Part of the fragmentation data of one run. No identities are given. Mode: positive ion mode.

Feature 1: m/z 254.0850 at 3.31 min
154.0581:54 182.0665:33 182.0947:44 185.0758:34 196.0490:35 199.0734:94 207.1038:42 209.1052:48 212.0614:50 212.0786:68 213.0713:37 214.0821:70 227.0707:41 227.1162:100 228.0667:55 228.1063:61 236.1017:38 237.0654:51 237.1374:79 238.0889:54 239.0350:83 240.0915:67

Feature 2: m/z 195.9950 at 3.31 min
152.0167:6 180.0652:4 181.0195:100 182.0217:10 183.0166:5

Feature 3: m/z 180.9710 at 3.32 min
152.0169:100 153.0209:11 154.0145:5

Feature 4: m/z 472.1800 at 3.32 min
193.0865:15 237.1115:21 257.1288:12 258.1357:9 275.1387:14 287.1388:51 305.1486:20 327.1342:11 333.1416:10 353.1117:20 359.1231:42 360.1240:12 361.1387:100 362.1416:18 371.1234:49 372.1245:11 410.2062:22 436.1860:20 438.2011:11 454.1942:29 456.0356:13 456.2126:29

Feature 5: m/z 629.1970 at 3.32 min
135.0434:8 140.0700:10 154.0870:13 180.0657:10 262.1107:8 274.1078:9 422.0848:19 423.0880:8 484.1147:9 487.1714:19 497.1298:7 579.1581:19 597.2089:100 598.2070:34 599.2037:14 599.2339:7 610.2696:21 611.1922:8 612.1939:11 613.1813:13 613.2408:10 629.1960:69

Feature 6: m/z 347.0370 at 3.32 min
154.0866:8 183.1191:6 185.1008:6 239.1763:13 263.9953:69 264.9953:12 265.9971:9 267.9913:6 282.0095:21 285.1857:38 305.0226:31 306.0147:10 307.0183:9 310.0706:7 321.0772:14 328.1171:7 328.2266:100 329.1069:7 329.2236:20 330.2400:6 331.0450:8 332.0518:10

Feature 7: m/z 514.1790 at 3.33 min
109.0669:42 135.0438:75 147.0454:27 154.0876:50 180.0668:65 193.0508:29 193.0856:35 217.0842:32 237.1082:28 259.0959:35 262.1091:36 288.1225:100 320.1470:25 323.0888:36 338.1614:29 341.1072:36 346.1254:30 436.1721:46 498.1652:29 499.0911:30 499.1556:26 499.2086:47

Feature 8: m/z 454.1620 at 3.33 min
135.0451:34 169.1331:30 180.0675:28 217.0861:28 219.0972:25 233.1313:41 241.0858:23 257.1216:30 259.0954:57 283.0985:42 288.1217:33 295.0912:22 299.0952:35 301.1097:24 323.0935:26 341.1005:100 343.1072:28 399.0558:32 417.0580:35 436.1773:71 437.1752:24 438.1983:30

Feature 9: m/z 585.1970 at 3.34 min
109.0643:16 120.0816:12 135.0434:12 140.0703:12 154.0892:14 180.0656:19 288.1242:30 302.1461:19 354.0968:21 367.0747:10 382.0929:17 442.1456:23 453.0808:11 473.1509:12 485.1512:60 486.1536:22 487.1673:12 553.1826:100 554.1837:37 555.1943:13 556.1841:18 568.1868:13

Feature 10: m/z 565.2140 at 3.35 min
109.0644:37 135.0456:54 140.0739:39 154.0873:98 180.0659:65 193.0489:33 262.1067:69 288.1234:58 311.0952:56 325.1173:34 327.0859:42 328.0811:35 367.1162:35 379.0779:33 393.0959:31 409.0845:32 435.0710:30 453.0832:86 468.1245:67 548.1605:36 549.1883:30 550.1700:100

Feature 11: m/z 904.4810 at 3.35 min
86.0953:13 120.0813:45 135.0451:4 154.0859:8 194.1179:100 195.1224:11 233.1630:8 262.1081:10 288.1217:9 307.2013:68 308.2050:11 887.3036:5

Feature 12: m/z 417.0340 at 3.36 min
124.0404:20 137.0574:19 175.0785:22 224.1077:35 242.1155:42 258.2052:20 304.1164:100 305.1192:25 321.0735:21 352.0552:50 357.0846:21 375.1873:32 388.1384:52 399.0462:39 400.1402:38 400.1694:24 400.2099:20 401.1636:31 401.2008:38 402.1533:31 402.1808:23 402.2515:19

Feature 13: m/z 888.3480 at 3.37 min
109.0644:41 120.0800:56 135.0439:34 153.0534:24 154.0864:65 166.0424:25 194.1168:100 248.0947:33 262.1042:74 263.1065:19 274.1105:37 288.1200:68 307.2026:43 456.1530:22 530.1606:21 547.1725:20 578.1700:19 583.1943:21 698.1620:18 758.2138:18 871.2861:20 873.2584:20

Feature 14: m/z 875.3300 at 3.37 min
109.0668:53 120.0805:66 135.0455:64 140.0694:70 154.0860:74 166.0474:58 180.0633:71 194.1170:56 248.0911:40 262.1063:88 274.1055:37 288.1219:100 350.1469:37 670.1861:50 684.2155:46 686.1854:45 700.2064:40 760.2311:42 839.2709:59 857.2667:45 858.2864:48 859.2713:43

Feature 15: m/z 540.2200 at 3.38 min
86.0965:62 109.0262:31 135.0398:69 135.0479:36 154.0874:53 180.0624:60 185.1301:32 262.1083:92 263.0524:31 277.0699:41 288.1205:100 327.1378:40 368.1301:38 425.1401:43 430.1509:55 441.1629:67 480.1717:32 522.1516:35 522.2242:50 523.0804:55 523.1993:34 525.1749:34

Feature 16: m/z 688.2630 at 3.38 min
135.0454:81 140.0750:46 185.1681:52 248.0917:52 255.1093:52 257.0855:53 262.1045:87 274.1116:55 286.0982:61 288.1215:84 314.1100:45 417.1270:54 460.1859:100 464.1765:53 574.1199:59 652.1956:48 653.2143:70 659.2671:48 670.2595:60 671.1958:51 673.2265:72 688.2671:93

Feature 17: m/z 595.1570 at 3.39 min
154.0866:32 201.0176:7 231.0661:7 241.0494:35 257.0460:12 259.0594:9 354.1333:23 355.1342:7 395.0789:9 407.0427:12 453.0818:9 463.0630:24 464.0671:10 481.0764:100 482.0807:34 483.0887:14 502.1090:8 548.1542:8 576.1520:12 577.1567:6 580.1830:13 595.1630:10

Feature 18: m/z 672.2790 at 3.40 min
109.0666:46 135.0435:100 154.0876:47 180.0722:25 262.0999:32 274.1053:39 288.1213:49 292.1192:35 330.1840:61 331.1819:28 351.1295:23 438.1547:24 449.1755:23 464.1666:25 480.1484:27 511.0853:41 638.1828:23 643.2304:25 653.2365:48 656.1995:32 656.2839:50 657.2392:39

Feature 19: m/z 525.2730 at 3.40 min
86.0976:20 109.0656:4 120.0808:34 121.0859:5 219.1490:31 247.1478:6 279.1698:11 288.1273:5 382.1283:13 394.1857:12 396.1003:6 408.1060:35 409.1100:7 425.1325:100 426.1344:30 427.1425:7 482.1782:12 507.1559:4 507.1773:9 508.2056:7 509.2572:5 525.2676:5

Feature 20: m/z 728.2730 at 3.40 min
135.0429:11 149.0571:9 154.0872:14 166.0480:10 180.0669:14 191.0724:9 262.1050:19 270.1176:9 274.1128:14 288.1227:26 405.1686:10 484.1606:11 597.1703:100 598.1683:39 611.1954:12 614.1469:10 668.1783:17 709.2301:9 710.2880:12 711.2628:13 713.2391:9 713.2920:10

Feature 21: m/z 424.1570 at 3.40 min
95.0486:13 166.0447:15 189.0543:11 215.0344:13 243.1018:17 244.1051:9 267.1003:25 270.1143:21 285.1087:9 297.1121:17 314.1058:9 325.1063:100 326.1037:30 378.0967:14 378.1754:13 392.1687:24 406.0941:10 406.1607:32 406.1875:15 407.0369:36 407.0798:11 408.1031:31

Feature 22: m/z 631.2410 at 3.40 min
109.0663:7 135.0444:8 280.1530:7 423.1170:11 427.1538:15 455.1450:36 456.1468:14 473.1619:11 485.1756:8 487.1723:100 488.1738:37 489.1796:8 519.1765:8 598.2123:20 599.2171:13 601.2100:11 602.1664:7 613.2361:32 614.1820:9 614.2553:9 615.2908:7 631.2337:11

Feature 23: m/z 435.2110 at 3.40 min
135.0433:24 180.0640:24 223.1140:24 257.1187:44 283.0975:50 323.0878:100 325.1012:59 341.0996:25 364.2283:68 392.1428:50 399.2301:31 406.1295:25 406.1492:71 417.2188:38 417.2444:69 418.1331:41 418.1755:24 418.2374:27 419.0783:37 419.1706:29 419.2635:25 420.1810:47

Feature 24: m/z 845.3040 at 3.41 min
109.0647:29 140.0696:37 216.1034:83 233.1256:72 246.1135:22 262.1057:22 274.1043:29 288.1124:25 346.2110:63 550.1716:23 591.1959:18 652.1677:23 653.1798:27 666.2563:28 670.1912:97 671.1945:25 688.1825:21 732.2232:42 809.2550:18 827.2667:37 829.2799:22 845.3151:100

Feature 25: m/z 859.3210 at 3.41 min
135.0443:57 140.0700:60 154.0879:69 166.0522:46 262.1050:50 274.1076:52 288.1217:57 290.1355:24 393.0977:25 394.0782:24 395.0796:59 550.1658:100 551.1739:25 564.1808:35 666.2043:31 670.2032:31 684.1980:38 702.2076:25 746.2161:25 841.2734:67 842.2516:35 843.2906:28

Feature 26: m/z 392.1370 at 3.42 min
247.0598:13 332.1488:8 360.1417:100 361.1456:24 367.0788:12

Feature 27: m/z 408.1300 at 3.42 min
154.0856:34 180.0642:42 193.0846:51 251.0885:99 277.0708:32 294.0956:80 297.0748:60 299.0933:29 309.1909:41 348.1438:60 378.1513:58 389.2072:37 390.1275:38 390.1503:100 390.1698:34 391.0938:37 391.1277:29 391.1692:45 392.1270:53 392.1624:55 393.0609:45 393.1953:30

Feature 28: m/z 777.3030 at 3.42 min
109.0305:32 109.0635:83 135.0421:50 140.0698:48 154.0864:24 166.0499:29 180.0659:66 248.0944:35 262.1078:100 263.1055:21 274.1056:35 275.1128:21 284.1342:22 288.1245:89 289.1226:29 522.1725:22 564.1787:18 564.2116:19 742.2009:19 745.2298:20 759.2571:22 777.3029:20

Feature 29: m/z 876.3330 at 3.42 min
135.0443:31 140.0703:59 154.0865:43 166.0487:46 180.0621:46 246.1142:27 248.0933:58 262.1040:32 288.1160:42 289.1230:34 550.1649:100 564.1777:40 642.1996:32 686.1840:36 760.2350:33 839.2546:26 840.2524:28 841.3016:30 842.2759:31 859.3024:47 860.3244:28 876.3323:30

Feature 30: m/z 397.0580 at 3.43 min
281.0794:11 283.0538:14 292.0714:11 297.0733:17 299.0920:18 309.0775:34 323.0834:17 323.0971:19 324.0953:24 326.0775:13 327.0828:14 339.0839:23 341.0979:20 351.0863:79 352.0899:19 353.1036:11 369.0964:100 370.1002:16 379.0420:24 379.0827:29 380.1196:18 381.0575:12

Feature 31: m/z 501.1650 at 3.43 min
109.0668:43 135.0434:100 140.0719:31 167.1191:24 180.0637:37 192.0641:26 193.0500:44 219.1006:29 248.0951:30 285.0778:24 288.1213:61 299.1269:42 325.1127:42 387.1072:33 424.1334:24 438.2006:30 482.1822:49 483.0871:54 483.1750:50 484.1723:61 486.1781:24 501.1605:52

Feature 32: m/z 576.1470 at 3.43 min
180.0652:73 234.1156:41 241.0485:89 252.1217:73 262.1082:48 288.1269:75 296.0918:100 335.0850:57 354.1354:53 396.1826:40 397.0943:57 405.0921:41 424.1363:53 460.1265:40 463.0720:78 475.1706:98 476.1591:42 532.2104:42 558.1494:42 559.2163:58 560.1942:74 576.1412:60

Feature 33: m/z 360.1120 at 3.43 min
217.0509:19 231.0671:11 251.0508:12 263.0533:23 264.0625:16 287.2054:13 303.0499:22 313.2132:19 315.0785:11 318.0996:17 319.0583:11 330.1322:100 331.1443:13 332.1442:26 334.0851:15 341.1010:15 341.1987:15 342.0931:14 343.0768:45 344.1140:18 344.1441:11

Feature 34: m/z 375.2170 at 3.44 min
180.1029:5 339.2350:4 357.2420:100 358.2458:24

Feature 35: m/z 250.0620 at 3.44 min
188.0710:5 232.0973:100 233.0999:15

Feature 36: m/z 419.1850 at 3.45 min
95.0485:9 120.0809:8 140.0704:6 152.0701:8 180.1398:20 190.1222:29 191.1271:6 208.1338:100 209.1366:14 210.1460:13 226.1439:23 242.1181:11 309.1910:8 337.1869:12 337.2015:6 355.2008:12 373.2121:48 374.2225:8 383.1962:84 384.1987:22 401.2059:75 402.2041:24

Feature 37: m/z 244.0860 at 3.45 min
81.0673:29 93.0689:22 136.0772:39 140.0698:31 150.0570:22 166.0499:23 201.0790:91 201.1254:20 202.0875:39 203.1034:22 204.1022:22 215.0742:22 216.0987:25 217.0449:24 227.1105:34 228.0693:20 229.0481:60 229.0776:23 229.1089:70 230.0824:21 231.0900:75 244.0851:100

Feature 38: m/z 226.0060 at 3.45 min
107.0489:12 128.0576:11 129.0679:16 171.0738:13 183.1156:13 185.0979:13 188.0671:39 188.0796:16 193.0167:18 197.0911:13 197.9651:16 198.0767:15 207.0630:24 208.0245:10 208.0990:14 210.0703:11 211.0384:15 211.1104:13 212.0835:55 212.9912:100 213.0896:10 213.9928:20

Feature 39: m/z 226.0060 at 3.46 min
122.0236:9 135.0404:11 138.0568:10 143.0857:15 153.0718:12 157.1048:11 185.0891:14 188.0710:100 193.0180:15 193.0563:25 197.9648:10 199.0744:15 199.1147:13 200.0738:14 200.1117:22 208.0973:10 209.0990:11 210.1010:11 212.0814:22 212.9901:48 213.0846:10 214.0869:11

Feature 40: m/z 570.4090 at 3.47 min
86.0968:94 140.0700:19 154.0850:17 185.1647:80 199.1810:59 213.1592:100 227.1737:44 285.1335:17 326.2422:52 367.0865:22 413.0855:55 415.1059:26 439.3272:24 440.1346:23 456.1230:16 457.0811:18 457.1575:53 539.1979:29 540.1839:23 552.1378:17 553.1749:20 555.1899:21

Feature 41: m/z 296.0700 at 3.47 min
268.0704:5 278.1024:100 279.1069:17

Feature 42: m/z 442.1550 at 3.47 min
70.0656:8 180.0652:4 183.1506:5 203.0697:12 205.0485:4 216.1021:30 217.1050:4 219.1005:11 233.1287:24 263.0914:5 270.0756:32 330.1807:100 331.1829:22 339.1593:5 379.1663:21 380.1668:6 395.1585:10 396.1651:5 423.1552:35 424.1584:17

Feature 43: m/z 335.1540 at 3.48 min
170.0631:24 193.0545:34 204.0427:34 273.2009:25 276.1576:100 293.0601:22 306.0468:28 309.0707:38 311.0872:36 317.0847:39 317.1864:34 318.0971:35 318.1189:45 318.1419:52 319.2214:23 320.1457:51

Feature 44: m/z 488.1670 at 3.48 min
135.0431:13 154.0881:9 203.0689:12 247.0965:9 262.1122:8 288.1269:8 331.1145:17 331.1339:8 332.1122:11 340.1209:10 358.1284:10 359.1230:100 360.1256:21 374.1122:11 374.1312:10 376.1421:14 390.2016:10 391.1492:11 470.1777:10 472.2074:46 472.2426:9 473.2158:11

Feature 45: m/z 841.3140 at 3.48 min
109.0303:39 109.0630:55 135.0458:59 140.0724:44 149.0578:22 154.0880:77 166.0547:25 208.0592:31 248.0921:61 262.1036:100 263.1156:40 274.1079:43 288.1273:60 331.0746:36 422.1467:24 435.0738:25 475.1369:25 567.1775:26 603.1914:23 668.1840:22 669.1889:26 823.2906:35

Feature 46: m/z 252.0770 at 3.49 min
234.1129:100 235.1158:14

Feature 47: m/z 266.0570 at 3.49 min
138.0179:5 140.0346:7 179.0695:7 197.0790:5 207.0284:5 248.0911:100 249.0784:37 249.1002:8 250.0735:4 250.1044:6

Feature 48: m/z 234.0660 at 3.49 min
91.0531:33 134.0476:35 135.0562:59 136.0722:36 175.0377:38 177.0586:39 189.0997:100 190.0868:46 190.1037:35 192.0752:37 193.0816:55 205.0547:42 206.0813:35 206.1145:92 207.0631:38 215.0293:38 217.0492:50 217.0864:30 218.1090:35 219.0285:40 220.0245:30 222.0534:35

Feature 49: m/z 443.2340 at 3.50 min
70.0650:8 180.0661:4 183.1518:6 203.0677:10 216.1014:33 217.1039:6 233.1295:38 234.1281:6 256.1508:5 270.0757:4 271.0797:7 303.0862:4 330.1820:100 331.1836:23 354.1157:13 424.1554:11 425.1644:8

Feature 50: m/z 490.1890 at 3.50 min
116.1076:50 154.0885:27 218.1372:57 273.1242:29 285.1263:26 313.1168:33 319.0838:25 339.0938:43 341.1140:17 357.1102:40 359.1226:100 359.1549:31 360.1270:37 376.1839:34 391.1505:91 392.1533:30 458.1788:23 458.2051:21 472.2066:46 472.2294:21 473.2108:24 473.2377:22

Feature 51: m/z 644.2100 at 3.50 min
135.0416:15 154.0866:28 288.1242:13 327.1898:23 351.0727:17 377.0648:14 390.0630:15 394.0876:22 422.0863:67 423.0908:25 424.1040:23 471.1005:16 480.0927:13 497.1206:32 498.1101:22 529.1429:17 593.1730:59 594.1786:28 611.2025:13 625.2029:27 626.1949:18 644.2153:100

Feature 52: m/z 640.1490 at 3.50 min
154.0860:36 180.0648:52 222.0786:25 302.1475:24 355.0755:20 397.0905:56 398.0899:20 422.0855:91 423.0675:30 424.1013:22 463.0645:51 509.0510:43 526.0815:43 558.1369:30 575.1667:20 576.1473:100 577.1574:31 593.1749:79 611.1852:29 624.1959:19 625.2040:33 640.1497:95

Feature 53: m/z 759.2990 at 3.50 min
109.0618:40 135.0470:31 137.0616:29 149.0576:19 154.0857:59 180.0637:43 184.0733:85 198.0742:25 217.1224:68 248.0937:27 262.1069:100 274.1084:19 288.1221:58 300.1689:27 323.0971:19 461.2336:34 523.1215:19 644.1932:21 726.2759:23 742.2006:35 742.3074:19 743.2681:19

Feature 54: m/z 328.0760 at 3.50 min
147.1163:26 175.0389:35 175.1115:13 182.1529:24 206.1544:11 216.0995:15 224.1641:77 225.1656:11 228.1588:13 242.1745:49 243.1813:12 252.1583:11 266.1743:97 267.1767:22 270.1682:53 284.1798:20 288.0833:19 288.1796:100 289.1814:20 309.0756:24 310.0741:12 312.1798:37

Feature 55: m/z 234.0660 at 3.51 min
135.0426:34 149.0604:21 151.0324:24 175.0373:100 177.0529:52 189.1040:20 190.0436:20 190.0879:18 191.0855:20 192.0666:18 193.0476:87 193.0976:22 195.0883:43 205.1046:20 206.0749:18 215.0616:43 217.0497:53 218.0755:18 219.1070:22 220.0296:19 220.0394:18 222.0412:18

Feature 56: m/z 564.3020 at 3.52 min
86.0970:22 120.0821:19 141.1022:39 154.0860:21 187.0872:31 241.1309:13 258.1612:18 263.1374:16 264.1399:15 272.1763:56 300.1699:48 309.0788:14 323.0916:16 339.0856:15 351.0839:20 367.0792:100 368.0835:19 379.0765:14 395.0760:43 396.0811:17 397.0885:13 434.0880:24

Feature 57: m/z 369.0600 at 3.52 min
86.0962:16 147.0797:19 167.0356:11 175.0737:22 201.0926:13 238.1084:25 241.0489:23 267.0971:12 295.0956:25 305.0817:10 308.1835:29 313.1062:33 323.0912:64 324.0934:17 325.0715:11 328.1171:10 341.1023:100 342.1035:23 351.0878:48 351.1863:11 352.0931:15 353.1094:10

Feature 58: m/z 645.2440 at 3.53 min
86.0983:57 135.0439:55 154.0899:73 180.0650:61 205.0959:37 262.1082:100 288.1224:77 355.0870:42 423.0914:54 425.1023:37 455.1396:42 456.1492:55 483.1762:39 487.1674:93 552.1627:38 594.1729:85 595.1804:63 613.2016:47 627.2482:37 629.2399:38 629.2919:38 630.2081:36

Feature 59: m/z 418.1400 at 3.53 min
109.0623:24 136.0639:90 154.0889:24 216.1239:29 240.1946:57 243.0871:31 258.2087:56 286.1099:34 287.0553:29 308.1070:25 310.1122:100 318.0923:23 337.1401:42 344.1780:24 400.1387:37 401.1995:28 401.2371:37 402.1424:42 402.1626:48 403.1905:37

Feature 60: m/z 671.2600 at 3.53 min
109.0648:22 135.0450:10 140.0693:14 154.0873:20 180.0687:11 262.1066:19 288.1220:32 336.1237:10 450.1204:14 482.1086:12 621.2018:26 622.2067:17 638.1919:13 639.1968:47 639.2256:100 640.1633:12 640.2200:50 641.2319:11 653.2264:43 653.2632:15 654.2228:12 655.2319:11

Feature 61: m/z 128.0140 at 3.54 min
102.0430:100

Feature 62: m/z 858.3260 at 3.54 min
109.0649:19 135.0385:11 135.0475:13 140.0703:10 166.0517:20 180.0634:18 248.0943:14 262.1058:20 288.1239:16 310.2388:100 311.2386:14 393.0936:10 395.0760:12 550.1698:22 564.1905:26 670.1900:13 684.2103:20 702.2280:14 839.2657:14 841.2907:30 842.2925:11 843.2813:12

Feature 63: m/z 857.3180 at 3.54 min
109.0647:32 135.0446:39 140.0713:49 154.0874:39 166.0482:29 180.0670:51 248.0926:44 262.1092:60 274.1160:19 288.1237:46 310.2361:100 311.2385:34 493.1432:19 547.1194:22 550.1718:48 564.1833:49 642.2079:18 684.2133:30 758.2103:34 813.2808:18 841.2861:29 842.2854:27

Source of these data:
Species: Lecanicillium psalliotae
MS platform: Xevo TQ MS
This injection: strain: H35; medium: brown rice
Title: L psaliote H35 pure compared on three substrates
